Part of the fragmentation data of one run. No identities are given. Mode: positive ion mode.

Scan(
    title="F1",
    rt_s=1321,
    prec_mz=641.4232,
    mz=[226.9511, 641.4222],
    RelativeIntensity=[5, 100]
)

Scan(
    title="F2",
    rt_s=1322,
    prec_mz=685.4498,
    mz=[226.9499, 685.4487],
    RelativeIntensity=[5, 100]
)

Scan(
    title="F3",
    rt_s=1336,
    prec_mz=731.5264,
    mz=[226.9509, 256.9627, 729.4720, 729.9749, 731.5263],
    RelativeIntensity=[7, 13, 6, 5, 100]
)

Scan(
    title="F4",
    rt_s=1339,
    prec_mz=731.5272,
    mz=[120.9868, 226.9518, 256.9625, 729.4755, 729.9709, 731.5271],
    RelativeIntensity=[5, 6, 8, 5, 5, 100]
)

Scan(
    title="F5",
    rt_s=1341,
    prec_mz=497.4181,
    mz=[90.9767, 158.9641, 226.9517, 495.4049, 497.4177],
    RelativeIntensity=[38, 39, 100, 4, 72]
)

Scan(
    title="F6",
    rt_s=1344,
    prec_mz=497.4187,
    mz=[90.9768, 158.9644, 226.9519, 497.4179],
    RelativeIntensity=[29, 30, 85, 100]
)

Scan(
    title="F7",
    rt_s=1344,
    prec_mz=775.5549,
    mz=[226.9516, 775.5541],
    RelativeIntensity=[3, 100]
)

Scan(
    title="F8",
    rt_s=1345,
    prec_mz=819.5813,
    mz=[226.9516, 819.5802],
    RelativeIntensity=[5, 100]
)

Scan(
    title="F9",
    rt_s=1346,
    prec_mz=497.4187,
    mz=[90.9767, 158.9644, 226.9517, 497.4180],
    RelativeIntensity=[39, 41, 100, 88]
)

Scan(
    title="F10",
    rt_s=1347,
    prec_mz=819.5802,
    mz=[226.9520, 819.5809],
    RelativeIntensity=[3, 100]
)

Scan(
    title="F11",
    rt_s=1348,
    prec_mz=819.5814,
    mz=[226.9513, 819.5799],
    RelativeIntensity=[3, 100]
)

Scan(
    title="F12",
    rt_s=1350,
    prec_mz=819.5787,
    mz=[226.9526, 819.5809],
    RelativeIntensity=[4, 100]
)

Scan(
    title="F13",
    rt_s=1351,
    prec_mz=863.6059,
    mz=[863.6061],
    RelativeIntensity=[100]
)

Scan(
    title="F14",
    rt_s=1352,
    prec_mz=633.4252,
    mz=[90.9768, 158.9646, 226.9517, 227.9537, 294.9398, 362.9271, 633.4261],
    RelativeIntensity=[36, 9, 72, 4, 7, 24, 100]
)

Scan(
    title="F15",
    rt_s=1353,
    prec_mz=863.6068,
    mz=[226.9521, 863.6070],
    RelativeIntensity=[4, 100]
)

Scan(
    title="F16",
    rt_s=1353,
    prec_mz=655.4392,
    mz=[226.9516, 655.4390],
    RelativeIntensity=[3, 100]
)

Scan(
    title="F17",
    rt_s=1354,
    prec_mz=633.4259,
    mz=[90.9769, 158.9639, 226.9521, 294.9398, 362.9267, 430.9152, 633.4265],
    RelativeIntensity=[37, 9, 86, 10, 22, 5, 100]
)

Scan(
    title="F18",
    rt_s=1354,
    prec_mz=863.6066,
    mz=[226.9542, 863.6077],
    RelativeIntensity=[3, 100]
)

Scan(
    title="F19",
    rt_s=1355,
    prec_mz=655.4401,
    mz=[621.4238, 655.4387],
    RelativeIntensity=[3, 100]
)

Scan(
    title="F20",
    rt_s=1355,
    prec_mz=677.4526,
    mz=[226.9525, 270.9779, 675.4899, 677.4524],
    RelativeIntensity=[4, 4, 6, 100]
)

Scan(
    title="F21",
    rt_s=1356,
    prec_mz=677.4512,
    mz=[226.9514, 309.2792, 675.4880, 677.4523],
    RelativeIntensity=[4, 4, 5, 100]
)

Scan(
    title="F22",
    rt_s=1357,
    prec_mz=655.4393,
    mz=[226.9512, 655.4402],
    RelativeIntensity=[4, 100]
)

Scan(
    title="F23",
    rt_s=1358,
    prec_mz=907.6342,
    mz=[90.9768, 158.9639, 226.9517, 362.9279, 430.9145, 907.6326],
    RelativeIntensity=[16, 5, 17, 18, 12, 100]
)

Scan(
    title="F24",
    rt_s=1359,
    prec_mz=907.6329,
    mz=[90.9766, 158.9647, 226.9515, 362.9283, 430.9142, 907.6329],
    RelativeIntensity=[11, 4, 11, 8, 9, 100]
)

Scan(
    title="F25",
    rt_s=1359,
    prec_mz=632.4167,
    mz=[90.9766, 158.9647, 226.9520, 294.9401, 362.9268, 632.4183],
    RelativeIntensity=[25, 6, 56, 7, 14, 100]
)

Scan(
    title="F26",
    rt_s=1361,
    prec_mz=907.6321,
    mz=[90.9764, 158.9639, 226.9512, 362.9268, 430.9143, 907.6317],
    RelativeIntensity=[11, 4, 9, 11, 9, 100]
)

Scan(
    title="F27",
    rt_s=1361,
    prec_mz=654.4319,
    mz=[308.2582, 654.4304],
    RelativeIntensity=[8, 100]
)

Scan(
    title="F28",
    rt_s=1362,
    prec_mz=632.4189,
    mz=[90.9769, 158.9647, 226.9519, 294.9384, 362.9273, 632.4177],
    RelativeIntensity=[26, 4, 55, 5, 18, 100]
)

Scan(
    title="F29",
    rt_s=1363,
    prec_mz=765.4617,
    mz=[120.0032, 312.2280, 427.2544, 667.4612, 668.4637, 697.4727, 698.4760, 699.4776, 719.4531, 720.4597],
    RelativeIntensity=[11, 8, 6, 10, 4, 100, 40, 11, 11, 5]
)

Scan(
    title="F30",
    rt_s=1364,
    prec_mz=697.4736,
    mz=[120.0033, 284.1980, 285.1814, 312.2282, 427.2541, 457.2666, 667.4642, 668.4675, 669.4678, 697.4740],
    RelativeIntensity=[8, 2, 2, 4, 5, 2, 21, 10, 2, 100]
)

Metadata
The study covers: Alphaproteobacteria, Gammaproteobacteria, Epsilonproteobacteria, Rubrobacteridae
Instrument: maXis
Preparation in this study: Cultures (100 mL, mostly ASW/HD 1:10) grown 3-5 days; biomass extracted with acetone, reconstituted in acetonitrile; UPLC C18 column, positive ESI, Bruker maXis HD QToF, data-dependent MS/MS.
Extract: acetone extract of biomass
Method: C18 reversed phase, positive ESI, maXis QToF
Material: bacterial cells
Study: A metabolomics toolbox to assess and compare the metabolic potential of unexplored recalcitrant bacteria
